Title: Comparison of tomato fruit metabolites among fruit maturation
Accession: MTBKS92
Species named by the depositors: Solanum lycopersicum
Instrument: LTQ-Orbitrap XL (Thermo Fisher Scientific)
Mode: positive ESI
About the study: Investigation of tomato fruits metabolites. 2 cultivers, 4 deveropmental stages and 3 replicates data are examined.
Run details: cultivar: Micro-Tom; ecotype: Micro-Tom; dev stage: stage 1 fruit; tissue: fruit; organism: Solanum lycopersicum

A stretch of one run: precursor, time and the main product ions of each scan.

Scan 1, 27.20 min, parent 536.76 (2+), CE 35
#1 mz: 1036.17, int: 1
#2 mz: 1035.20, int: 2
#3 mz: 1034.06, int: 4
#4 mz: 1015.99, int: 1
#5 mz: 536.54, int: 100

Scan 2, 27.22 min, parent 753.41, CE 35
#1 mz: 734.84, int: 2
#2 mz: 716.80, int: 2
#3 mz: 590.87, int: 100
#4 mz: 446.72, int: 7
#5 mz: 396.85, int: 4
#6 mz: 252.78, int: 3

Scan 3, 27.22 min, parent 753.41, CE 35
#1 mz: 735.89, int: 3
#2 mz: 717.82, int: 3
#3 mz: 591.88, int: 100
#4 mz: 591.04, int: 32
#5 mz: 447.78, int: 5
#6 mz: 446.81, int: 3
#7 mz: 397.82, int: 3
#8 mz: 396.82, int: 2
#9 mz: 379.95, int: 1
#10 mz: 253.82, int: 2
#11 mz: 252.70, int: 2

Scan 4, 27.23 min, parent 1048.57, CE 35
#1 mz: 1048.19, int: 100
#2 mz: 1031.22, int: 2
#3 mz: 1030.16, int: 1
#4 mz: 916.23, int: 1
#5 mz: 592.09, int: 1
#6 mz: 430.01, int: 2

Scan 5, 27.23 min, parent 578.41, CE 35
#1 mz: 578.06, int: 100

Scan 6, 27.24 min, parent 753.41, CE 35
#1 mz: 735.01, int: 3
#2 mz: 716.80, int: 2
#3 mz: 591.65, int: 1
#4 mz: 590.81, int: 100
#5 mz: 446.73, int: 7
#6 mz: 396.86, int: 4
#7 mz: 379.00, int: 1
#8 mz: 254.81, int: 1
#9 mz: 252.86, int: 3

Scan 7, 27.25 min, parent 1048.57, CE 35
#1 mz: 1048.21, int: 100
#2 mz: 1031.31, int: 2
#3 mz: 1030.29, int: 1
#4 mz: 592.00, int: 1
#5 mz: 429.97, int: 2

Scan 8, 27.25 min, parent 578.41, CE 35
#1 mz: 578.09, int: 100

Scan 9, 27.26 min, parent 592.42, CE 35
#1 mz: 592.07, int: 100

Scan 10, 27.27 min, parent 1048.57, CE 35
#1 mz: 1031.31, int: 100
#2 mz: 1030.12, int: 36
#3 mz: 916.20, int: 23
#4 mz: 592.07, int: 55
#5 mz: 430.05, int: 75

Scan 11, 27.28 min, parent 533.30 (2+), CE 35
#1 mz: 618.31, int: 2
#2 mz: 593.05, int: 3
#3 mz: 592.06, int: 100
#4 mz: 532.91, int: 2
#5 mz: 523.87, int: 4
#6 mz: 523.20, int: 1
#7 mz: 457.80, int: 2
#8 mz: 456.40, int: 22
#9 mz: 455.61, int: 6
#10 mz: 442.89, int: 7
#11 mz: 429.99, int: 12
#12 mz: 377.08, int: 2
#13 mz: 376.28, int: 1
#14 mz: 324.59, int: 4
#15 mz: 294.60, int: 13

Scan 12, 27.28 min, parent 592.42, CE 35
#1 mz: 592.07, int: 100
